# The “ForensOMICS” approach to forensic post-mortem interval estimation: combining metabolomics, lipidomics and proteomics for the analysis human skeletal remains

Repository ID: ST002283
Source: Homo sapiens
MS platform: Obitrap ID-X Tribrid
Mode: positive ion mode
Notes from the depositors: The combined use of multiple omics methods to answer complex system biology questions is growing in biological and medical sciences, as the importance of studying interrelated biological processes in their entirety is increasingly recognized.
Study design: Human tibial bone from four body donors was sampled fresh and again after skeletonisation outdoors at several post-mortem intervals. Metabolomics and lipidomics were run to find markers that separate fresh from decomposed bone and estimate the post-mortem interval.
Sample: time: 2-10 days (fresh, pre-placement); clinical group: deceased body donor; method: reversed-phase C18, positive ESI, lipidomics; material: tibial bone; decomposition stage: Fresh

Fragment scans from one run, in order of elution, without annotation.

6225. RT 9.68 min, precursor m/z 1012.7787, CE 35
1012.7874 100
924.7001 12
603.5380 6
133.0862 6
994.7771 5
944.7659 4
575.5056 4
447.1377 4
706.2311 4
952.7263 4
177.1121 4
322.8672 3
954.9980 3
621.6476 3

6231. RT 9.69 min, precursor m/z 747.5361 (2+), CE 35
133.0861 100
173.4598 48
177.1124 40
221.1387 23
147.3620 19
199.1258 17
385.3694 14
265.1649 12
131.0704 12
147.3525 12
341.3419 12
739.5208 11
134.0896 11
353.2167 9

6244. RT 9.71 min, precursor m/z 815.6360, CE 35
184.0737 100
125.0000 7
815.6404 3

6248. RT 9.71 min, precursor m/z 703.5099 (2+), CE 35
133.0860 100
177.1124 49
173.4573 23
221.1389 22
199.1256 19
147.3572 14
341.3424 14
1212.8740 12
283.1755 10
131.0706 9
1080.8005 9
265.1654 8
385.3698 7
917.5731 7

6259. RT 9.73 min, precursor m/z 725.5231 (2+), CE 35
133.0860 100
173.4639 73
177.1125 55
173.4545 45
221.1387 38
717.0054 15
717.5117 14
243.1521 10
1168.8436 10
725.5168 10
1081.7999 10
341.3422 10
385.3705 10
229.6521 10

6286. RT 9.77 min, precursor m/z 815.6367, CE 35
184.0736 100
815.6395 41
559.4380 9
533.4211 6
124.9999 5
521.4575 4
277.2167 4
221.1541 3
577.5197 3
531.3676 3

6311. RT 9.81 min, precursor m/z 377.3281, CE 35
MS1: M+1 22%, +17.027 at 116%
73.0285 100
71.0856 90
89.0598 88
151.0967 80
133.0859 60
85.1013 56
70.9168 42
85.9109 37
89.8923 36
178.0795 36
102.0287 36
103.0801 32

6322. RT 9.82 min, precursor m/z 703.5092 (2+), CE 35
133.0861 100
177.1124 42
173.4645 28
173.4549 24
335.2205 23
221.1389 20
686.5127 13
341.3430 13
199.1255 12
385.3688 10
695.5005 8
872.5425 8
397.2438 8
1080.8040 8

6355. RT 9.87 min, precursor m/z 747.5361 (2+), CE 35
133.0861 100
177.1125 57
221.1389 30
173.4607 23
341.3426 20
199.1257 14
1004.6256 12
739.5263 11
385.3697 10
265.1653 10
309.1914 10
353.2183 10
1048.6510 9
134.0894 9

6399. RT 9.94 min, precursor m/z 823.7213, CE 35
522.4222 100
133.0860 93
523.4308 73
89.0598 66
95.0856 57
278.7849 44
407.6754 42
177.1121 42
453.4078 39
131.0696 37
181.1445 35
93.0697 31
99.0221 31
121.1010 27

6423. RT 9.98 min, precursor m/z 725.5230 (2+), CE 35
133.0861 100
173.4630 91
177.1125 39
173.4535 28
221.1387 23
725.5223 19
199.1255 17
341.3422 16
1212.8782 13
1168.8439 11
353.2169 10
960.5978 10
385.3695 9
1080.7974 9

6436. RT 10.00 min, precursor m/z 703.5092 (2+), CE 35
133.0861 100
173.4564 98
177.1124 72
173.4659 37
221.1388 36
686.5179 18
695.4969 17
199.1259 17
1256.9199 15
695.0024 15
1125.8315 13
251.6651 12
341.3416 12
1004.6165 11

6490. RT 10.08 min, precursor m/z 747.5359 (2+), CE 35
133.0860 100
173.4573 57
177.1124 53
221.1388 26
341.3426 15
199.1258 13
385.3691 12
173.4667 11
739.5213 11
265.1651 10
1048.6536 10
283.1752 9
1212.8738 9
131.0703 8

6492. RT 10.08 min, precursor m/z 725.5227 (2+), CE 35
133.0860 100
177.1124 50
221.1388 34
173.4608 26
199.1255 17
341.3426 15
385.3694 15
725.5222 13
872.5392 12
243.1520 12
353.2180 12
147.3618 11
1169.8531 11
265.1653 10

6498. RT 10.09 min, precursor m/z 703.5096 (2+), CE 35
133.0860 100
173.4578 38
177.1125 37
221.1389 32
147.3599 20
199.1251 15
265.1653 13
147.3496 12
694.9946 11
695.4937 11
341.3433 10
309.1910 9
385.3696 9
175.0961 9

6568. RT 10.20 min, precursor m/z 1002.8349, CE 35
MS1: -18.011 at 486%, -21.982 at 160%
605.5515 100
111.0919 75
683.5209 67
472.4290 57
703.5492 56
601.5272 56
109.1014 55
339.2907 52
440.7269 50
271.8057 50
215.9250 49
192.8920 48
149.0073 46
118.0641 43

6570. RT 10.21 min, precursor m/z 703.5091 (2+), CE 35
133.0860 100
173.4643 70
177.1123 52
173.4548 51
341.3423 27
221.1390 20
397.2455 13
309.1914 12
175.0967 12
1124.8201 12
265.1652 11
1080.8002 11
370.3526 11
1212.8766 10

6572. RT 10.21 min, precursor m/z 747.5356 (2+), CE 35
133.0860 100
177.1124 57
173.4591 51
221.1387 40
199.1259 21
341.3418 19
147.3557 18
147.3653 13
385.3686 12
1300.9286 12
739.5235 12
353.2169 12
1257.9041 10
207.6383 10

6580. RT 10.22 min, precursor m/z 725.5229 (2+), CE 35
133.0861 100
173.4591 73
177.1124 49
221.1388 29
725.5218 19
1168.8500 13
717.0045 13
199.1260 12
385.3693 10
309.1919 10
1169.8494 10
124.0807 8
1125.8312 7
353.2173 7

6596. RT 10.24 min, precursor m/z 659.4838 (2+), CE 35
133.0860 100
173.4566 93
177.1126 56
173.4661 30
221.1387 27
341.3434 19
397.2446 16
353.2188 15
199.1254 15
651.4776 14
297.3170 14
131.0708 12
650.9692 12
309.1919 12

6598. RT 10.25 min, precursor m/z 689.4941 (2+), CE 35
133.0861 100
173.4619 98
177.1125 56
221.1386 28
199.1259 16
313.3111 16
357.3385 14
1096.7972 13
680.9815 13
828.5148 10
683.0418 10
131.0704 10
811.4897 10
1184.8551 10

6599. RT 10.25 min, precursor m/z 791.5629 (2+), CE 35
133.0860 100
177.1125 42
173.4641 34
147.3560 27
173.4545 25
221.1385 25
147.3655 16
783.5493 16
147.3752 13
385.3692 13
774.5621 12
342.3449 11
1172.6525 11
147.3445 11

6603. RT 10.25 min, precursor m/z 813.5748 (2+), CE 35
173.4591 100
177.1122 37
813.5751 23
221.1390 22
778.6642 14
309.1915 11
1092.6842 11
341.3417 11
1169.8501 11
386.3712 10
1093.6682 9
385.3671 9
511.3989 8
184.0735 8

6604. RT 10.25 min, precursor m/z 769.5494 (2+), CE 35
133.0860 100
173.4592 88
177.1125 44
221.1387 24
769.5460 15
341.3428 15
199.1258 15
1092.6797 11
1212.8763 11
960.5967 10
353.2191 10
175.0968 10
1300.9250 10
385.3683 9

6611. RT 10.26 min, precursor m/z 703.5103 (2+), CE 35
133.0861 100
173.4613 67
177.1124 46
221.1390 24
341.3431 22
309.1912 12
385.3699 11
175.0967 11
199.1256 10
828.5138 10
397.2444 9
243.1525 8
695.5007 8
504.3116 8

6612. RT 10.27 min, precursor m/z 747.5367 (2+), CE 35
173.4586 100
133.0861 91
177.1124 47
221.1389 31
243.1520 12
739.5259 12
341.3424 12
385.3687 10
355.7938 9
960.5930 9
1048.6472 8
1124.8209 8
199.1261 7
175.0968 7

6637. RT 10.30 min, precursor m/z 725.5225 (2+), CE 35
133.0860 100
173.4615 99
177.1125 45
221.1389 21
341.3432 19
725.5193 16
199.1259 14
916.5686 13
309.1915 12
717.5099 11
1212.8783 11
385.3687 10
940.0801 9
1320.5266 8

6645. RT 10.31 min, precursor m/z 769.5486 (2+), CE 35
133.0861 100
173.4633 73
177.1123 44
221.1390 32
173.4539 27
769.5475 24
341.3430 22
761.5373 17
353.2192 13
916.5725 12
960.5936 12
175.0971 11
1048.6555 11
265.1647 10

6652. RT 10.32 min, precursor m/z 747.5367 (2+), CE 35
133.0860 100
177.1125 48
221.1389 32
173.4573 31
199.1254 17
341.3429 17
739.0214 16
147.3571 14
1168.8395 11
309.1919 10
385.3699 10
1124.8213 10
265.1656 10
353.2177 9

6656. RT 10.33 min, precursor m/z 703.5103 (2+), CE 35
133.0861 100
173.4615 52
177.1125 52
221.1388 26
341.3424 15
265.1651 12
1124.8280 10
309.1914 10
1080.8002 9
199.1255 9
686.5149 9
1081.7976 9
916.5682 8
872.5447 8

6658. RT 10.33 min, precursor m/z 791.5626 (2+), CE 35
133.0861 100
173.4576 60
177.1125 48
221.1390 25
1212.8743 10
341.3423 9
1389.9868 9
175.0969 8
493.3918 8
1345.9636 8
199.1257 8
309.1916 7
265.1649 7
1224.7477 7

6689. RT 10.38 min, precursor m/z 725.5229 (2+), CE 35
133.0861 100
173.4588 88
177.1124 61
221.1387 26
309.1915 17
717.5098 15
341.3423 14
385.3683 13
1092.6738 10
243.1520 10
725.5215 10
916.5669 10
1212.8700 10
1048.6449 9

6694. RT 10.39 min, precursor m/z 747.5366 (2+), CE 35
133.0861 100
177.1125 49
221.1387 27
173.4639 25
341.3427 17
173.4544 14
309.1918 12
199.1257 11
385.3690 9
397.2442 9
916.5685 9
730.5413 8
175.0967 8
960.5939 8

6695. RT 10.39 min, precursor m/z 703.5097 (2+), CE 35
133.0860 100
173.4616 62
177.1125 43
221.1389 25
199.1255 13
229.6517 10
341.3425 10
309.1914 10
283.1752 8
385.3691 8
686.5132 8
828.5148 7
872.5518 7
353.2188 7

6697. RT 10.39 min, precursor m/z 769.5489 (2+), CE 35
133.0860 100
177.1124 46
173.4581 30
221.1389 22
769.5475 18
341.3423 16
147.3613 12
1212.8784 11
1213.8762 10
353.2180 10
147.3503 9
243.1520 9
987.5953 9
1301.9249 8

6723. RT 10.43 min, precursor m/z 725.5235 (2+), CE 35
133.0861 100
177.1125 45
173.4569 38
221.1389 31
341.3425 21
725.5232 18
199.1257 13
385.3687 13
309.1915 12
265.1651 12
173.4661 12
1004.6222 11
717.5104 11
397.2448 10

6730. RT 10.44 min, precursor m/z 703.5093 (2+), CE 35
173.4606 100
133.0860 97
177.1125 41
221.1383 23
828.5190 12
341.3429 10
243.1511 9
372.3985 9
265.1650 9
846.0309 8
549.2913 8
385.3704 8
159.9478 8
383.5146 7

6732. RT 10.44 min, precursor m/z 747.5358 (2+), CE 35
173.4584 100
133.0861 86
177.1125 56
221.1389 24
739.5240 17
385.3701 15
265.1648 14
309.1916 13
251.6653 12
739.0225 11
411.7636 10
1004.6218 9
199.1258 9
1048.6431 9

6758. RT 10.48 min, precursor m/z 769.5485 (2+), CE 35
133.0860 100
177.1124 57
173.4561 27
221.1389 24
341.3423 21
147.3620 17
1212.8710 14
173.4651 13
353.2180 13
769.5471 13
385.3698 12
309.1905 11
147.3524 11
199.1257 10

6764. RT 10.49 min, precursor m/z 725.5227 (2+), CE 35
133.0861 100
177.1125 40
173.4573 36
221.1389 22
147.3611 20
725.5215 17
341.3427 12
916.5704 10
147.3514 10
199.1257 9
229.6524 9
147.3415 9
147.3803 8
243.1521 8

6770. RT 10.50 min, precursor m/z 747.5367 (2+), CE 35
133.0861 100
177.1125 50
221.1387 28
341.3428 18
173.4630 18
385.3692 16
243.1518 11
199.1257 11
739.5237 10
730.5402 10
147.3570 10
229.6522 9
739.0231 9
397.2438 9

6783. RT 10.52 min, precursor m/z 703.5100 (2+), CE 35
133.0861 100
177.1125 41
173.4635 36
221.1390 24
147.3541 21
173.4541 15
960.5999 13
916.5704 13
147.3647 13
1125.8335 12
1080.7930 12
694.9948 11
199.1259 11
341.3430 11

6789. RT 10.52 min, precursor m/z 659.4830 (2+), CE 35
133.0861 100
173.4640 65
147.3616 39
177.1124 39
173.4544 38
221.1382 23
147.3514 23
651.4786 21
283.1750 20
828.5216 18
229.6522 17
265.1650 16
341.4200 16
671.5828 15

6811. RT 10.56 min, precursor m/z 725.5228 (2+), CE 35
133.0861 100
173.4594 39
177.1125 38
221.1387 23
147.3562 18
717.0059 14
199.1255 12
309.1917 12
341.3418 12
385.3719 11
243.1510 10
265.1649 10
147.3657 10
1124.8274 9

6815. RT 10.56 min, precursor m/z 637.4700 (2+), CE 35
173.4591 100
133.0860 73
177.1124 41
221.1389 17
385.3694 17
341.3431 13
199.1254 11
309.1921 10
353.2189 10
913.9661 9
117.0911 9
175.0968 8
265.1663 8
791.8626 8

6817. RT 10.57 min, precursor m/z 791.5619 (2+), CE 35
173.4610 100
133.0860 74
177.1124 26
341.3419 18
385.3702 14
199.1257 13
221.1389 12
309.1909 11
1048.6456 10
1345.9656 9
1388.9603 9
1066.6862 9
265.1643 8
377.4160 8

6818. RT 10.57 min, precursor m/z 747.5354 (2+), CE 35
133.0860 100
173.4637 70
147.3560 53
177.1126 43
173.4542 30
385.3705 28
147.3665 22
147.3769 18
1202.0875 17
1419.7639 17
147.3462 16
369.8070 16
243.1508 16
237.1863 16

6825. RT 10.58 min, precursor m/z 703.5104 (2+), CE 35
133.0861 100
177.1125 53
173.4604 30
221.1388 23
341.3433 16
199.1259 15
147.3626 10
694.9940 8
872.5471 8
1080.8044 8
265.1652 7
828.5178 7
147.3528 7
441.2711 7

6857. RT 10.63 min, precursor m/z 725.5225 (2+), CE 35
133.0861 100
173.4618 61
177.1125 50
147.3607 29
221.1386 22
725.5210 19
147.3497 16
353.2191 16
960.5937 16
1124.8195 15
1168.8512 14
341.3419 13
1048.6437 13
309.1913 12

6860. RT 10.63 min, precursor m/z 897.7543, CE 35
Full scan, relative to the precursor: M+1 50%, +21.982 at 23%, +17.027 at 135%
615.4998 100
897.7451 58
277.2168 26
603.5361 20
351.2541 8
179.1434 6
295.2276 5
95.0856 5
339.2906 5
161.1327 5
121.1013 4
93.0699 4
151.1121 3
109.1013 3

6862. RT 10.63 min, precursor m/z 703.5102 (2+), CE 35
133.0861 100
177.1125 60
173.4643 59
173.4548 48
221.1389 28
199.1261 15
243.1519 14
341.3433 12
131.0704 10
694.9929 10
941.7739 9
1168.8638 9
703.5038 8
386.3739 8

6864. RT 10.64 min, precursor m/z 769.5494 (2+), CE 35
133.0861 100
177.1125 51
173.4621 39
221.1390 24
341.3430 20
769.5488 15
761.5352 11
147.3634 11
147.3552 10
147.3438 10
1213.8839 9
147.3741 8
471.7614 8
265.1633 8

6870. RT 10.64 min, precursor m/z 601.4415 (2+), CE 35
133.0861 100
173.4576 54
177.1124 43
147.3598 31
134.0895 14
147.3694 13
417.2618 13
603.5349 13
313.3107 12
593.9312 11
714.3382 11
966.7227 10
124.0807 10
147.3496 10

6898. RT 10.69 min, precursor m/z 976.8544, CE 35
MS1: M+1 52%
619.5208 100
920.7418 83
577.5212 67
605.5482 67
135.1169 62
466.6591 57
421.4419 54
618.5215 54
269.3239 50
304.9088 50
97.1013 49
145.9359 44
172.8799 43
125.9841 38

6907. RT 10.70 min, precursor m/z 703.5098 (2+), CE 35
133.0861 100
173.4641 63
177.1126 50
173.4545 38
221.1390 30
341.3425 26
199.1256 19
695.4979 16
265.1651 14
397.2449 13
916.5706 13
385.3689 12
686.5128 11
1004.6243 11

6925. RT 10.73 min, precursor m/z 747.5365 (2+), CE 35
133.0861 100
173.4614 56
177.1124 44
221.1389 24
341.3426 17
199.1255 11
385.3690 10
265.1648 9
1124.8232 9
916.5718 9
828.5159 9
1168.8521 8
1257.9136 8
353.2197 8

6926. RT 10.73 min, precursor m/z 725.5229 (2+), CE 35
133.0860 100
177.1124 53
173.4621 49
221.1389 25
725.5214 24
341.3427 15
199.1256 13
309.1910 10
1036.7639 10
960.5989 9
1168.8466 9
385.3689 9
717.0089 9
1257.8983 8

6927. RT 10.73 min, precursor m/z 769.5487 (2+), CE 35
133.0861 100
177.1126 44
173.4615 40
221.1387 25
147.3542 18
769.5485 17
199.1255 16
147.3642 13
341.3425 10
385.3711 10
916.5739 10
131.0705 9
175.0962 9
1257.9119 9

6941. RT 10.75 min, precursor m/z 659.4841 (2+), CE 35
133.0860 100
177.1124 58
173.4626 44
221.1387 31
341.3422 20
243.1521 14
992.7474 14
199.1257 13
117.0911 13
650.9721 12
353.2177 10
1124.8269 10
173.4535 9
1036.7797 9

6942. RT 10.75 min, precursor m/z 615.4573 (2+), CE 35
133.0861 100
177.1125 62
173.4571 57
221.1389 22
117.0911 17
341.3425 13
173.4661 12
992.7477 10
828.5175 9
598.4607 9
283.1766 9
175.0969 8
265.1656 8
1036.7709 8

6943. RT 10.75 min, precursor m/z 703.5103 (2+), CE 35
133.0861 100
173.4616 49
177.1125 40
221.1389 24
695.4971 15
341.3428 14
199.1257 13
1124.8270 11
385.3698 10
694.9946 9
243.1521 8
131.0706 8
265.1647 8
872.5423 8

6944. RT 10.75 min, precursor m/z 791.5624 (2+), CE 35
133.0860 100
177.1125 55
173.4633 26
791.5684 25
221.1385 21
783.5512 18
147.3547 14
385.3691 13
173.4541 11
309.1915 10
147.3647 10
493.3904 10
341.3441 9
155.0996 9

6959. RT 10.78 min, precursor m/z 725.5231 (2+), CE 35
133.0860 100
173.4577 85
177.1124 48
221.1387 30
452.3837 23
578.5240 22
426.3673 20
725.5237 19
199.1260 16
425.3651 16
341.3427 14
385.3695 13
353.2189 13
309.1918 12

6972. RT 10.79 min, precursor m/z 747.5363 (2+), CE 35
133.0861 100
177.1124 54
173.4582 37
221.1389 27
747.5412 22
147.3549 15
1004.6234 12
341.3424 11
309.1912 10
147.3638 10
739.5273 10
283.1755 9
1213.8833 9
199.1257 9

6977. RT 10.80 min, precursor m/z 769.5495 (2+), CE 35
133.0860 100
173.4628 74
177.1124 65
221.1385 28
769.5471 25
173.4534 17
199.1259 13
341.3412 12
309.1913 12
761.0350 12
385.3694 12
131.0702 10
1168.8384 10
1212.8807 9

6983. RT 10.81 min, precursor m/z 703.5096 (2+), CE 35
133.0861 100
177.1125 48
173.4632 45
221.1389 30
173.4540 14
385.3691 13
1124.8208 12
341.3429 11
872.5447 11
309.1921 9
199.1257 9
1004.6234 8
1080.8016 7
916.5719 7

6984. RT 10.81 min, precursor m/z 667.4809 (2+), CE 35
133.0861 100
173.4601 97
177.1124 54
221.1387 36
313.3112 20
357.3373 16
199.1261 14
131.0703 14
667.4774 12
1053.7634 10
872.5494 9
986.3231 8
873.5527 8
229.6522 8

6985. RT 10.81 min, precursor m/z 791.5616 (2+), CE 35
133.0860 100
177.1125 43
173.4582 37
221.1388 28
341.3425 18
147.3553 15
783.5490 14
385.3694 11
493.3907 11
1048.6470 10
309.1909 10
1213.8789 10
265.1655 10
147.3650 10

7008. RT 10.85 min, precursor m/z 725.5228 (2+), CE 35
133.0861 100
173.4616 88
147.3544 45
221.1393 34
177.1123 27
341.3423 26
147.3649 26
147.3748 18
147.3439 17
725.5200 16
180.2859 15
1081.8037 15
535.6990 14
147.3355 14

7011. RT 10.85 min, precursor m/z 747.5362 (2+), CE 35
133.0861 100
177.1125 59
173.4570 49
221.1387 21
341.3419 19
173.4660 14
747.5396 14
385.3696 13
199.1253 11
960.5936 11
131.0705 10
1124.8192 10
309.1920 10
739.5245 9

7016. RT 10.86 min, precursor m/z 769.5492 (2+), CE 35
173.4606 100
133.0861 77
177.1124 38
769.5461 16
221.1387 14
355.7952 8
743.7442 8
341.3430 7
960.5964 7
561.1336 7
406.6717 7
262.3728 6
134.0895 6
385.3699 6

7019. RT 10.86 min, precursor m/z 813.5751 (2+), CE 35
177.1124 100
173.4624 69
221.1389 50
341.3423 48
813.5735 46
385.3695 36
147.3611 30
199.1254 27
1344.9518 27
243.1516 26
353.2183 25
283.1750 25
265.1650 24
1434.0043 21

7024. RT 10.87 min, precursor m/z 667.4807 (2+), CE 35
133.0861 100
177.1125 45
221.1388 33
173.4561 31
313.3104 17
357.3376 17
173.4655 15
243.1519 12
199.1254 11
784.4924 10
265.1652 10
1097.7970 10
1140.8253 10
283.1750 9

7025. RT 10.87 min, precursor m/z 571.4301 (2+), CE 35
133.0861 100
177.1125 52
221.1387 28
173.4559 22
554.4376 15
147.3626 14
199.1258 14
147.3520 13
740.4659 11
173.4650 11
341.3423 9
562.9177 8
652.4172 8
175.0966 8

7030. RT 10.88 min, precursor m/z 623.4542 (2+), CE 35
133.0861 100
173.4622 54
177.1124 49
221.1389 27
117.0912 14
828.5195 14
313.3114 11
353.2188 11
615.4429 11
243.1519 10
1008.7419 10
199.1261 10
309.1916 9
397.2443 9

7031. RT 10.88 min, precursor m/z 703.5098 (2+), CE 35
133.0860 100
177.1124 48
173.4609 42
221.1389 21
199.1257 20
147.3607 16
703.5072 16
341.3439 13
265.1658 12
916.5688 11
147.3504 10
784.4941 10
1168.8619 10
960.5942 9

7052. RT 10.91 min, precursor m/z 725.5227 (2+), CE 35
133.0861 100
173.4569 72
177.1125 55
173.4664 22
725.5222 16
199.1255 14
221.1387 13
341.3428 13
1257.9105 12
916.5689 9
131.0703 9
1124.8228 8
246.2589 8
717.0122 8

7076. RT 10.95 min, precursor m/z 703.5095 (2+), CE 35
133.0861 100
173.4613 59
177.1124 48
221.1386 24
341.3421 13
385.3695 13
353.2184 11
199.1255 11
695.4980 10
960.5984 8
828.5143 8
916.5698 8
1124.8303 7
283.1760 7

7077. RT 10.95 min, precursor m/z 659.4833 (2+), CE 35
133.0861 100
173.4602 46
177.1125 46
221.1389 29
147.3556 20
341.3427 13
199.1258 12
1080.8030 12
117.0912 11
679.4122 11
650.9689 10
147.3660 10
385.3691 9
265.1647 9

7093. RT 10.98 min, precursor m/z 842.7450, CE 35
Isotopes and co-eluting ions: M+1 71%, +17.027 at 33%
467.3746 100
551.5048 35
509.4217 12
109.1012 10
439.3436 4
495.4067 4
95.0855 4
155.1070 3
173.1175 3
239.2374 2

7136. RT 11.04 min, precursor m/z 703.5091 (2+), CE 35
133.0860 100
177.1125 48
173.4644 25
221.1387 22
147.3589 21
173.4547 20
385.3699 18
199.1256 17
916.5737 15
703.5062 13
960.5936 13
341.3440 12
147.3685 10
229.6519 10

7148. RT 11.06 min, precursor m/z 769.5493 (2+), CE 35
133.0860 100
173.4627 93
177.1124 58
341.3433 27
221.1387 27
173.4537 19
769.5558 18
385.3696 18
1301.9308 14
351.8241 11
932.4924 11
761.5408 11
818.1317 10
263.1684 9

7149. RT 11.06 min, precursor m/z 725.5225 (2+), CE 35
133.0861 100
177.1123 46
173.4610 38
221.1388 27
725.5237 21
385.3694 18
147.3543 15
341.3429 15
1213.8790 13
243.1516 12
916.5673 12
1256.9005 11
199.1257 11
1168.8525 11

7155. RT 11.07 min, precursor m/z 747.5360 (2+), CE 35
133.0860 100
177.1124 42
173.4603 35
221.1385 24
147.3569 15
341.3433 13
739.5248 11
385.3695 11
265.1655 11
739.0224 11
309.1917 9
199.1257 9
960.5945 9
1124.8309 8

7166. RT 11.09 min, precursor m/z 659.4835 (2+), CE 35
133.0861 100
173.4636 71
177.1126 51
173.4540 34
221.1385 24
353.2181 12
117.0911 12
650.9680 12
341.3424 12
1037.7727 12
651.4734 10
899.5444 9
1080.8027 9
696.4368 9

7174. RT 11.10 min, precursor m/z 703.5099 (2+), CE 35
133.0860 100
173.4583 63
177.1123 49
221.1389 26
199.1255 16
385.3698 14
397.2449 10
175.0970 10
568.8542 9
243.1517 8
341.3434 8
872.5460 8
131.0704 8
1036.7758 8

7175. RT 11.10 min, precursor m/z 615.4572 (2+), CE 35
133.0860 100
173.4640 67
177.1123 46
173.4545 41
221.1391 27
199.1254 15
117.0913 14
341.3420 14
784.4938 13
385.3702 11
785.4953 10
992.7443 9
175.0969 9
679.4113 9

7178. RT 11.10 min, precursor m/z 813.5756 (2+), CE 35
177.1125 100
173.4615 73
221.1387 33
147.3621 28
199.1257 24
341.3423 22
813.5661 19
385.3693 19
805.5596 18
147.3411 18
147.3715 17
147.3517 16
309.1922 16
1168.8560 16

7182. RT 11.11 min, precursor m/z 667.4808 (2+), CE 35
133.0861 100
173.4595 82
177.1124 42
221.1387 20
199.1256 14
313.3106 12
357.3371 11
283.1760 11
353.2170 10
207.6395 9
1140.8037 9
658.9692 8
1008.7305 8
916.5707 8

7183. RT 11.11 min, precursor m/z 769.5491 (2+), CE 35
133.0859 100
173.4592 84
177.1124 74
769.5514 30
221.1387 21
341.3424 18
761.5358 15
1168.8556 13
761.0368 12
397.2450 12
385.3705 11
1137.6992 9
199.1254 8
134.0894 8

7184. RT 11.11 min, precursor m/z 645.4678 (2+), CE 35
133.0860 100
177.1124 58
173.4642 33
221.1388 27
173.4546 25
117.0911 19
313.3102 16
199.1257 15
357.3376 12
637.4568 11
283.1762 11
1008.7424 9
309.1921 8
872.5423 8
